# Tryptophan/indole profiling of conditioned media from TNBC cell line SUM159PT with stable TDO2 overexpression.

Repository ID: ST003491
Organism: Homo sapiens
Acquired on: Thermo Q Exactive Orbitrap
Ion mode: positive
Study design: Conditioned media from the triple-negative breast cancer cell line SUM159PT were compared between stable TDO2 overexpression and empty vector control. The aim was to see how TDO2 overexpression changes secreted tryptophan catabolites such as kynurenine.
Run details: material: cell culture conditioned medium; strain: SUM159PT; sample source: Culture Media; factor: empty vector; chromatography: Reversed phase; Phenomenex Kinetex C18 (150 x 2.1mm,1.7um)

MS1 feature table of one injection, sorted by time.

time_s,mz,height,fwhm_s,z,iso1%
50,167.998,4.5e4,6,-,-
50,157.011,4.3e4,2,-,-
50,133.927,4.0e4,12,-,-
50,193.930,3.9e4,8,-,-
50,301.140,3.9e4,8,3,51
50,151.937,3.7e4,11,-,-
50,116.002,3.7e4,7,-,-
50,125.038,3.2e4,5,-,-
50,186.981,3.2e4,7,-,-
50,92.522,3.0e4,8,-,-
50,82.014,2.9e4,7,-,-
50,187.000,2.9e4,8,-,-
50,156.966,2.9e4,7,-,-
50,141.051,2.9e4,7,-,-
50,183.969,2.8e4,2,-,-
50,193.045,2.7e4,2,-,-
50,138.995,2.4e4,6,-,-
50,318.079,2.4e4,4,-,-
50,214.002,2.2e4,2,-,-
50,145.061,2.1e4,3,-,-
50,180.159,1.9e4,4,-,-
50,91.058,1.9e4,3,-,-
50,210.024,1.8e4,3,-,-
50,101.528,1.8e4,5,-,-
50,155.974,1.8e4,4,-,-
50,197.153,1.8e4,3,-,-
50,185.153,1.6e4,5,-,-
51,118.082,7.5e4,5,-,-
51,259.092,5.4e4,2,-,-
51,140.982,5.3e4,8,-,-
51,229.974,2.6e4,2,-,-
51,139.112,2.5e4,13,-,-
51,91.050,2.4e4,5,-,-
51,198.001,2.2e4,7,-,-
51,236.998,1.9e4,4,-,-
51,140.995,1.9e4,5,-,-
51,96.961,1.6e4,4,-,-
51,92.070,1.3e4,4,-,-
51,170.117,2.3e5,2,-,-
51,276.064,5.5e4,2,-,-
